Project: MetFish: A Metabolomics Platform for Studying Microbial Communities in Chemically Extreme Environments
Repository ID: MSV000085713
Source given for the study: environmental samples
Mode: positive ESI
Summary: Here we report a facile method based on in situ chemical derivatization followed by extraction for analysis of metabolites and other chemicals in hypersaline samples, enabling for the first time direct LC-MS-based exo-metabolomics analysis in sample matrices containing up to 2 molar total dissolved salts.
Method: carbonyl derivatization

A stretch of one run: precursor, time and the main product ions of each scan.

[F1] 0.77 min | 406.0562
# Peak m/z | Relative intensity
217.056 | 75
273.037 | 100
274.040 | 9
299.052 | 20
308.106 | 11
309.112 | 7
310.122 | 84
311.125 | 10
342.094 | 63
406.056 | 7

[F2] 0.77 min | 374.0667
# Peak m/z | Relative intensity
310.122 | 21
311.125 | 2
329.007 | 1
330.017 | 15
330.096 | 1
331.019 | 1
343.049 | 1
346.069 | 1
359.043 | 5
374.066 | 100

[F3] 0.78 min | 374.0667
# Peak m/z | Relative intensity
91.058 | 1
310.122 | 22
311.125 | 2
330.016 | 16
331.019 | 1
342.095 | 1
343.047 | 1
346.071 | 1
359.042 | 5
374.066 | 100

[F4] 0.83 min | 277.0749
# Peak m/z | Relative intensity
143.060 | 4
144.081 | 5
157.050 | 24
157.076 | 7
158.096 | 7
159.091 | 11
169.076 | 15
170.084 | 33
185.107 | 100
186.111 | 8

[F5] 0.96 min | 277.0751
# Peak m/z | Relative intensity
133.049 | 7
144.081 | 5
157.050 | 48
157.076 | 7
158.096 | 8
159.091 | 11
169.076 | 15
170.084 | 32
185.107 | 100
186.111 | 8

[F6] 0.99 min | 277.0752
# Peak m/z | Relative intensity
133.050 | 5
144.081 | 5
157.050 | 37
157.076 | 7
158.096 | 7
159.091 | 11
169.076 | 15
170.084 | 33
185.107 | 100
186.111 | 8

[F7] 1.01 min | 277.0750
# Peak m/z | Relative intensity
144.081 | 4
157.050 | 42
157.076 | 5
158.096 | 5
159.091 | 8
169.076 | 9
170.084 | 24
183.092 | 4
185.107 | 100
186.110 | 8

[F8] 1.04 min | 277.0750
# Peak m/z | Relative intensity
133.050 | 5
144.081 | 5
157.049 | 34
157.076 | 8
158.096 | 8
159.091 | 11
169.076 | 15
170.084 | 32
185.107 | 100
186.110 | 8

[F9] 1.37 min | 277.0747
# Peak m/z | Relative intensity
133.050 | 6
157.050 | 51
157.076 | 8
158.096 | 7
159.091 | 12
169.076 | 15
170.084 | 33
185.107 | 100
186.111 | 8
261.023 | 7

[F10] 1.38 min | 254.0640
# Peak m/z | Relative intensity
171.103 | 4
172.107 | 5
236.069 | 3
237.044 | 9
238.048 | 100
239.040 | 58
240.043 | 3
254.064 | 90

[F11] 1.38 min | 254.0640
# Peak m/z | Relative intensity
171.103 | 4
172.107 | 6
236.069 | 2
237.044 | 8
238.048 | 100
239.040 | 59
240.043 | 5
254.064 | 92

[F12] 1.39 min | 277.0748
# Peak m/z | Relative intensity
133.050 | 10
157.049 | 78
158.096 | 8
159.091 | 13
169.076 | 16
170.084 | 34
185.107 | 100
186.111 | 8
235.169 | 7
261.022 | 8

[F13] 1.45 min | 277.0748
# Peak m/z | Relative intensity
133.049 | 8
157.049 | 56
157.076 | 7
158.096 | 8
159.091 | 12
169.076 | 15
170.084 | 33
185.107 | 100
186.111 | 8
261.023 | 8

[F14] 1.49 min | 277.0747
# Peak m/z | Relative intensity
133.050 | 8
157.049 | 58
157.076 | 8
158.097 | 8
159.091 | 11
169.076 | 18
170.084 | 35
185.107 | 100
186.110 | 10
261.022 | 9

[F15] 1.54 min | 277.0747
# Peak m/z | Relative intensity
133.049 | 7
157.049 | 56
157.076 | 8
158.096 | 8
159.091 | 11
169.076 | 13
170.084 | 29
185.107 | 100
186.111 | 8
261.022 | 6

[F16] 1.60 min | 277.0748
# Peak m/z | Relative intensity
133.050 | 5
157.049 | 41
157.076 | 8
158.096 | 8
159.091 | 12
169.076 | 16
170.084 | 33
185.107 | 100
186.111 | 8
261.023 | 6

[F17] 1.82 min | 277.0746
# Peak m/z | Relative intensity
133.050 | 5
157.049 | 49
157.076 | 7
158.096 | 7
159.091 | 11
169.076 | 14
170.084 | 35
185.107 | 100
186.111 | 8
261.023 | 9

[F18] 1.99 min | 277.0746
# Peak m/z | Relative intensity
115.958 | 22
133.050 | 9
133.968 | 9
157.050 | 64
157.076 | 10
159.091 | 12
169.076 | 13
170.084 | 36
185.107 | 100
186.111 | 9

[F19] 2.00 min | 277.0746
# Peak m/z | Relative intensity
115.958 | 14
131.930 | 7
157.050 | 32
157.076 | 9
158.096 | 8
159.091 | 11
169.076 | 14
170.084 | 33
185.107 | 100
186.111 | 8

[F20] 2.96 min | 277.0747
# Peak m/z | Relative intensity
115.958 | 14
133.968 | 9
149.940 | 6
157.050 | 43
157.076 | 6
159.091 | 8
169.076 | 9
170.084 | 24
185.107 | 100
186.111 | 8

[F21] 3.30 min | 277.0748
# Peak m/z | Relative intensity
115.958 | 13
133.968 | 9
157.050 | 21
157.076 | 8
158.096 | 8
159.091 | 13
169.076 | 15
170.084 | 33
185.107 | 100
186.111 | 8

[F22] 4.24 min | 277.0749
# Peak m/z | Relative intensity
115.958 | 14
133.968 | 8
157.049 | 21
157.076 | 7
158.096 | 7
159.091 | 11
169.076 | 14
170.084 | 32
185.107 | 100
186.111 | 9

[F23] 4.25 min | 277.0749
# Peak m/z | Relative intensity
115.958 | 25
131.930 | 10
133.968 | 11
149.940 | 8
157.049 | 42
159.091 | 13
169.076 | 15
170.084 | 35
185.107 | 100
186.111 | 9

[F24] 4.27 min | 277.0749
# Peak m/z | Relative intensity
115.958 | 29
131.930 | 11
133.050 | 10
133.968 | 17
149.940 | 11
157.049 | 71
159.092 | 11
169.076 | 15
170.084 | 32
185.107 | 100

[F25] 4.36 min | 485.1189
# Peak m/z | Relative intensity
170.096 | 39
174.091 | 24
251.061 | 100
325.092 | 33
341.087 | 36
342.094 | 25
359.097 | 26
360.105 | 29
404.156 | 100
418.134 | 26

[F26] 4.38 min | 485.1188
# Peak m/z | Relative intensity
170.096 | 36
174.091 | 25
251.061 | 100
325.092 | 33
341.086 | 29
342.094 | 28
360.105 | 32
389.133 | 28
404.156 | 98
418.134 | 24

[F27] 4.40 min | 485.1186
# Peak m/z | Relative intensity
170.096 | 40
174.091 | 25
251.061 | 90
325.091 | 29
341.087 | 33
342.093 | 30
360.105 | 33
404.156 | 100
418.134 | 29
420.150 | 25

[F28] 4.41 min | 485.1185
# Peak m/z | Relative intensity
170.096 | 41
251.061 | 92
341.087 | 32
342.094 | 25
359.097 | 26
360.105 | 31
376.098 | 24
389.133 | 24
404.156 | 100
418.135 | 26

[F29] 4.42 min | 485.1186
# Peak m/z | Relative intensity
170.096 | 49
251.061 | 90
325.091 | 28
341.086 | 35
342.095 | 27
360.106 | 28
389.134 | 30
404.156 | 100
418.134 | 31
420.150 | 29

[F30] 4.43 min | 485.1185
# Peak m/z | Relative intensity
170.096 | 39
251.061 | 100
325.092 | 27
341.087 | 30
342.095 | 30
359.097 | 26
360.105 | 32
389.133 | 25
404.156 | 98
420.150 | 26

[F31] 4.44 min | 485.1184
# Peak m/z | Relative intensity
170.096 | 41
251.061 | 100
341.087 | 38
342.094 | 28
360.106 | 33
376.099 | 27
389.134 | 26
404.156 | 97
418.135 | 29
420.150 | 33

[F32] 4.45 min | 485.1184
# Peak m/z | Relative intensity
170.096 | 37
251.061 | 90
325.092 | 28
341.086 | 25
342.094 | 25
359.097 | 22
360.105 | 30
389.133 | 22
404.156 | 100
418.133 | 25

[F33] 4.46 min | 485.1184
# Peak m/z | Relative intensity
170.096 | 45
251.061 | 100
325.092 | 32
341.086 | 41
342.094 | 28
360.106 | 33
376.099 | 30
404.156 | 100
418.134 | 31
420.150 | 31

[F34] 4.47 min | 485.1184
# Peak m/z | Relative intensity
170.096 | 42
251.061 | 88
325.092 | 26
341.087 | 35
342.094 | 27
359.098 | 28
360.106 | 29
389.133 | 28
404.156 | 100
418.134 | 25

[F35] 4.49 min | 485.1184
# Peak m/z | Relative intensity
170.096 | 41
251.061 | 93
341.086 | 33
342.094 | 29
360.105 | 31
376.099 | 24
389.134 | 28
404.156 | 100
418.134 | 33
420.150 | 25

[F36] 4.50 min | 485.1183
# Peak m/z | Relative intensity
170.096 | 44
251.061 | 86
325.092 | 29
341.087 | 37
342.093 | 27
360.104 | 29
389.132 | 27
404.155 | 100
418.134 | 24
420.149 | 25

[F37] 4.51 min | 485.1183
# Peak m/z | Relative intensity
170.096 | 43
251.061 | 93
325.091 | 28
341.086 | 30
342.095 | 24
360.105 | 34
389.133 | 23
404.156 | 100
418.134 | 28
420.150 | 27

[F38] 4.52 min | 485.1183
# Peak m/z | Relative intensity
170.096 | 46
251.061 | 100
325.092 | 29
341.086 | 32
342.094 | 30
360.106 | 36
376.099 | 30
404.156 | 97
418.136 | 28
420.149 | 27

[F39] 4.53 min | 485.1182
# Peak m/z | Relative intensity
170.096 | 40
251.061 | 79
325.092 | 35
341.086 | 39
360.106 | 34
389.134 | 25
404.155 | 100
418.134 | 38
419.140 | 29
420.149 | 30

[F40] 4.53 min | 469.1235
# Peak m/z | Relative intensity
338.177 | 100
339.180 | 13
342.095 | 16
343.102 | 19
370.149 | 12
371.119 | 14
372.130 | 19
387.152 | 19
402.139 | 14
404.155 | 17

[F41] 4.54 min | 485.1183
# Peak m/z | Relative intensity
170.096 | 42
251.061 | 81
325.091 | 31
341.087 | 34
342.094 | 31
360.105 | 29
376.099 | 32
404.155 | 100
418.134 | 39
420.150 | 30

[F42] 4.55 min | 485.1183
# Peak m/z | Relative intensity
170.096 | 42
251.061 | 86
325.092 | 35
341.087 | 40
359.097 | 30
360.106 | 31
376.098 | 34
404.156 | 100
418.133 | 35
420.149 | 35

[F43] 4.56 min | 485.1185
# Peak m/z | Relative intensity
170.097 | 37
251.061 | 76
325.091 | 30
341.086 | 32
342.094 | 29
360.106 | 27
376.100 | 26
404.156 | 100
418.134 | 27
420.150 | 32

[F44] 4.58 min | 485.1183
# Peak m/z | Relative intensity
170.096 | 46
251.061 | 80
325.092 | 31
341.087 | 40
342.095 | 32
360.105 | 29
376.099 | 29
404.156 | 100
418.135 | 30
420.151 | 35

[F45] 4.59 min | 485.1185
# Peak m/z | Relative intensity
170.096 | 42
251.061 | 88
325.092 | 31
341.087 | 32
342.094 | 31
360.105 | 28
376.097 | 26
389.133 | 29
404.156 | 100
420.150 | 29

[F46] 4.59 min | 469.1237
# Peak m/z | Relative intensity
338.178 | 100
339.181 | 13
342.094 | 15
343.102 | 19
371.120 | 12
372.131 | 17
387.152 | 19
402.139 | 14
404.155 | 14
469.125 | 11

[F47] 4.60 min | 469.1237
# Peak m/z | Relative intensity
325.091 | 11
338.177 | 100
339.181 | 14
342.094 | 15
343.101 | 20
371.121 | 15
372.131 | 17
387.153 | 19
402.139 | 16
404.156 | 15

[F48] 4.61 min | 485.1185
# Peak m/z | Relative intensity
170.096 | 44
251.061 | 93
325.092 | 35
341.087 | 41
360.106 | 30
389.133 | 28
404.156 | 100
418.134 | 26
419.141 | 25
420.149 | 33

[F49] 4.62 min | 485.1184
# Peak m/z | Relative intensity
160.112 | 26
170.097 | 45
251.061 | 84
325.092 | 29
341.087 | 30
360.105 | 33
389.132 | 26
404.156 | 100
418.135 | 26
420.150 | 30

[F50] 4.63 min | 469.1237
# Peak m/z | Relative intensity
338.178 | 100
339.181 | 15
342.095 | 17
343.101 | 20
370.149 | 12
371.119 | 14
372.130 | 17
387.152 | 19
402.140 | 12
404.156 | 17

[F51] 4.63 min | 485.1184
# Peak m/z | Relative intensity
170.096 | 43
251.061 | 90
325.092 | 31
341.086 | 34
342.094 | 32
360.105 | 25
376.098 | 26
404.156 | 100
418.135 | 30
420.149 | 30

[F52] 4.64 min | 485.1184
# Peak m/z | Relative intensity
170.096 | 45
251.061 | 83
325.092 | 31
341.087 | 39
342.093 | 31
360.106 | 30
376.100 | 31
404.156 | 100
418.135 | 31
420.149 | 32

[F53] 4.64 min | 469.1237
# Peak m/z | Relative intensity
338.177 | 100
339.180 | 14
342.094 | 13
343.101 | 18
370.149 | 12
371.119 | 14
372.129 | 18
387.152 | 18
402.139 | 14
404.155 | 16

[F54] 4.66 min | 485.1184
# Peak m/z | Relative intensity
170.096 | 43
251.061 | 78
325.091 | 27
341.087 | 38
360.105 | 32
376.098 | 28
404.156 | 100
418.135 | 35
419.142 | 26
420.148 | 39

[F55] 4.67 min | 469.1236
# Peak m/z | Relative intensity
338.177 | 100
339.181 | 15
342.094 | 15
343.101 | 18
371.120 | 12
372.131 | 18
387.153 | 17
402.139 | 12
404.156 | 16
469.124 | 10

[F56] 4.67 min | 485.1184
# Peak m/z | Relative intensity
170.096 | 38
251.061 | 90
325.092 | 32
341.086 | 39
342.094 | 31
360.105 | 29
376.099 | 26
404.156 | 100
418.135 | 34
420.149 | 35

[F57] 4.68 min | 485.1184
# Peak m/z | Relative intensity
170.096 | 47
251.061 | 89
325.091 | 30
341.087 | 39
359.097 | 29
360.106 | 34
376.098 | 31
404.156 | 100
418.134 | 38
420.149 | 34

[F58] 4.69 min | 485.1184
# Peak m/z | Relative intensity
160.112 | 28
170.097 | 40
251.061 | 84
325.091 | 30
341.086 | 38
360.106 | 36
376.098 | 27
404.156 | 100
418.134 | 31
420.149 | 34

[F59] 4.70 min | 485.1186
# Peak m/z | Relative intensity
160.112 | 29
170.096 | 43
251.061 | 96
325.091 | 41
341.087 | 33
342.095 | 30
360.104 | 27
404.156 | 100
418.133 | 35
420.149 | 34

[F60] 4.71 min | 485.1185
# Peak m/z | Relative intensity
170.096 | 40
251.061 | 94
325.092 | 30
341.086 | 38
342.094 | 28
359.097 | 29
360.105 | 27
389.132 | 27
404.156 | 100
420.149 | 27

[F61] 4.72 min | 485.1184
# Peak m/z | Relative intensity
170.096 | 48
251.061 | 86
325.091 | 33
341.086 | 37
342.094 | 29
360.106 | 36
376.098 | 28
404.156 | 100
418.134 | 31
420.149 | 30

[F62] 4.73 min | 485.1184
# Peak m/z | Relative intensity
170.096 | 43
251.061 | 95
341.087 | 43
342.095 | 31
359.097 | 32
360.105 | 31
376.099 | 30
404.156 | 100
418.134 | 30
420.150 | 34

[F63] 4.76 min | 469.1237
# Peak m/z | Relative intensity
323.154 | 17
325.092 | 11
338.178 | 100
339.180 | 14
342.094 | 15
343.102 | 19
371.120 | 13
372.130 | 18
387.153 | 11
404.153 | 9

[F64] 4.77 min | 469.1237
# Peak m/z | Relative intensity
295.135 | 10
323.154 | 19
325.091 | 12
338.178 | 100
339.181 | 15
342.094 | 14
343.101 | 18
370.151 | 10
371.120 | 17
372.129 | 18

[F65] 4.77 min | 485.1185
# Peak m/z | Relative intensity
170.096 | 39
251.061 | 76
325.092 | 28
341.087 | 34
342.094 | 27
360.104 | 28
389.134 | 23
404.156 | 100
418.133 | 32
420.150 | 29

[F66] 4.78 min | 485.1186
# Peak m/z | Relative intensity
170.096 | 36
251.061 | 91
325.092 | 35
341.087 | 38
342.094 | 29
360.105 | 35
376.099 | 31
404.156 | 100
418.134 | 36
420.149 | 35

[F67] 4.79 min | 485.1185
# Peak m/z | Relative intensity
170.096 | 41
251.061 | 85
325.092 | 34
341.087 | 38
342.094 | 28
360.104 | 28
376.098 | 27
404.156 | 100
418.135 | 28
420.149 | 29

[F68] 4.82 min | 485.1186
# Peak m/z | Relative intensity
170.096 | 45
251.061 | 71
325.091 | 39
341.086 | 36
342.094 | 33
376.098 | 32
389.134 | 28
404.156 | 100
418.136 | 34
420.149 | 31

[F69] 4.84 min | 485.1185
# Peak m/z | Relative intensity
160.112 | 29
170.096 | 45
251.061 | 89
341.087 | 43
342.093 | 32
360.106 | 32
389.133 | 30
404.156 | 100
418.134 | 29
420.149 | 33

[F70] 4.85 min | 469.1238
# Peak m/z | Relative intensity
338.178 | 100
339.181 | 15
342.095 | 14
343.102 | 21
371.120 | 15
372.130 | 18
387.153 | 19
402.140 | 13
404.155 | 16
469.125 | 10

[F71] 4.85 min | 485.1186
# Peak m/z | Relative intensity
170.096 | 44
251.061 | 95
325.092 | 31
341.087 | 45
360.106 | 35
376.098 | 33
389.134 | 32
404.156 | 100
418.135 | 47
420.151 | 41

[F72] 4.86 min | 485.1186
# Peak m/z | Relative intensity
170.097 | 44
251.061 | 88
325.092 | 31
341.086 | 40
342.094 | 30
360.106 | 30
389.134 | 29
404.156 | 100
418.135 | 34
420.149 | 33

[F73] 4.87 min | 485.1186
# Peak m/z | Relative intensity
170.096 | 34
251.061 | 81
325.092 | 33
341.087 | 36
360.105 | 31
376.099 | 31
389.134 | 29
404.156 | 100
418.133 | 35
420.151 | 34

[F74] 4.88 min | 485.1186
# Peak m/z | Relative intensity
170.096 | 44
251.061 | 87
325.092 | 33
341.086 | 40
342.093 | 30
360.106 | 34
376.100 | 37
404.156 | 100
418.134 | 37
420.150 | 38

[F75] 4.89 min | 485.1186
# Peak m/z | Relative intensity
170.096 | 40
251.061 | 86
325.091 | 29
341.087 | 34
360.105 | 30
376.099 | 25
389.134 | 26
404.156 | 100
418.134 | 31
420.149 | 27

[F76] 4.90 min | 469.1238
# Peak m/z | Relative intensity
338.178 | 100
339.181 | 13
342.094 | 13
343.102 | 21
370.148 | 10
371.120 | 15
372.130 | 18
387.153 | 20
402.139 | 15
404.155 | 16

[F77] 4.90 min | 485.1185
# Peak m/z | Relative intensity
170.096 | 41
251.061 | 85
325.092 | 33
341.087 | 39
342.094 | 28
360.105 | 30
376.098 | 29
404.156 | 100
418.135 | 28
420.150 | 31

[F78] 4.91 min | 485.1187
# Peak m/z | Relative intensity
170.096 | 38
251.061 | 79
325.092 | 33
341.087 | 33
360.105 | 28
376.099 | 28
389.132 | 27
404.156 | 100
418.134 | 30
420.150 | 30

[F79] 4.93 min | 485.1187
# Peak m/z | Relative intensity
170.096 | 37
251.061 | 82
325.092 | 34
341.087 | 37
360.106 | 29
376.100 | 26
389.132 | 29
404.156 | 100
418.135 | 32
420.150 | 37

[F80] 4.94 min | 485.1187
# Peak m/z | Relative intensity
170.096 | 37
251.061 | 84
325.092 | 32
341.086 | 32
342.094 | 32
360.106 | 31
376.098 | 26
404.156 | 100
418.135 | 37
420.150 | 33

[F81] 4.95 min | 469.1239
# Peak m/z | Relative intensity
338.178 | 100
339.182 | 10
342.094 | 14
343.102 | 18
370.149 | 11
371.120 | 13
372.131 | 16
387.153 | 17
402.140 | 13
404.157 | 14

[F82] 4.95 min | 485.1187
# Peak m/z | Relative intensity
160.112 | 27
170.096 | 36
251.061 | 75
325.091 | 34
341.086 | 38
342.094 | 29
376.099 | 28
404.156 | 100
418.135 | 34
420.148 | 31

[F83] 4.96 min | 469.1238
# Peak m/z | Relative intensity
338.177 | 100
339.180 | 11
342.094 | 14
343.102 | 18
370.151 | 11
371.119 | 12
372.130 | 17
387.153 | 21
402.139 | 14
404.154 | 14

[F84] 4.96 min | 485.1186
# Peak m/z | Relative intensity
170.096 | 40
251.061 | 80
325.091 | 30
341.087 | 42
360.106 | 34
376.098 | 33
389.133 | 28
404.156 | 100
418.134 | 39
420.149 | 35

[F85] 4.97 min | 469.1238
# Peak m/z | Relative intensity
325.092 | 13
338.177 | 100
339.180 | 15
342.094 | 14
343.102 | 19
371.120 | 15
372.130 | 19
387.153 | 20
402.139 | 15
404.155 | 17

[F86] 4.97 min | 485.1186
# Peak m/z | Relative intensity
170.096 | 41
251.061 | 88
325.091 | 31
341.087 | 33
342.094 | 33
360.106 | 34
389.133 | 25
404.156 | 100
418.134 | 30
420.150 | 31

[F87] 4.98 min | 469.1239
# Peak m/z | Relative intensity
323.154 | 17
325.091 | 10
338.177 | 100
339.181 | 15
342.094 | 16
343.101 | 18
359.158 | 8
371.120 | 15
372.131 | 17
387.154 | 10

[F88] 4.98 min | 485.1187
# Peak m/z | Relative intensity
170.096 | 39
251.061 | 76
325.092 | 29
341.087 | 42
342.094 | 29
360.105 | 32
389.133 | 30
404.155 | 100
418.135 | 36
420.150 | 40

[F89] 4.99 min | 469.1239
# Peak m/z | Relative intensity
323.154 | 14
325.092 | 11
338.177 | 100
339.181 | 16
342.094 | 15
343.101 | 20
370.151 | 8
371.121 | 16
372.130 | 17
402.139 | 8

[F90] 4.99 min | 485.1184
# Peak m/z | Relative intensity
170.096 | 36
251.061 | 62
325.091 | 31
341.087 | 39
360.104 | 26
376.100 | 29
389.132 | 25
404.156 | 100
418.134 | 29
420.150 | 34

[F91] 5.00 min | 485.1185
# Peak m/z | Relative intensity
170.097 | 40
251.061 | 82
325.092 | 35
341.086 | 37
342.093 | 33
360.105 | 29
376.098 | 29
404.156 | 100
418.134 | 46
420.150 | 36

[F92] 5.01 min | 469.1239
# Peak m/z | Relative intensity
325.092 | 10
338.177 | 100
339.181 | 13
342.094 | 14
343.101 | 18
371.119 | 14
372.130 | 18
387.152 | 20
402.139 | 14
404.155 | 14

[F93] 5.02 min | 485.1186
# Peak m/z | Relative intensity
170.096 | 43
251.061 | 79
325.092 | 29
341.086 | 36
342.094 | 30
360.105 | 31
376.099 | 27
389.134 | 28
404.156 | 100
418.135 | 32

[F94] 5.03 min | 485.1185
# Peak m/z | Relative intensity
170.096 | 40
251.060 | 71
325.092 | 40
341.087 | 37
342.095 | 32
360.105 | 33
376.099 | 35
404.156 | 100
418.134 | 37
420.150 | 38

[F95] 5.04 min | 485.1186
# Peak m/z | Relative intensity
170.096 | 37
251.061 | 84
325.092 | 33
341.087 | 35
342.093 | 28
360.104 | 26
376.098 | 30
404.156 | 100
418.135 | 28
420.150 | 39

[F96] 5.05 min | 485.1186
# Peak m/z | Relative intensity
170.096 | 41
251.061 | 74
325.091 | 34
341.086 | 40
359.097 | 28
360.105 | 34
376.098 | 28
404.156 | 100
418.134 | 29
420.149 | 36

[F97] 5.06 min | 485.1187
# Peak m/z | Relative intensity
170.096 | 40
251.061 | 75
325.091 | 35
341.087 | 42
360.105 | 30
376.098 | 30
389.133 | 26
404.156 | 100
418.134 | 50
420.150 | 34

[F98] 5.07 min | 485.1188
# Peak m/z | Relative intensity
170.096 | 29
251.061 | 68
325.091 | 30
341.087 | 33
342.094 | 24
360.104 | 28
376.099 | 28
404.156 | 100
418.134 | 33
420.149 | 33

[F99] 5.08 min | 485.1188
# Peak m/z | Relative intensity
170.096 | 46
251.061 | 80
325.092 | 31
341.086 | 42
342.093 | 33
360.105 | 41
376.099 | 35
404.156 | 100
418.134 | 35
420.149 | 43

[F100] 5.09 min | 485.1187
# Peak m/z | Relative intensity
170.097 | 38
251.061 | 62
325.091 | 36
341.086 | 35
342.094 | 30
360.106 | 33
376.098 | 30
404.155 | 100
418.134 | 38
420.148 | 31
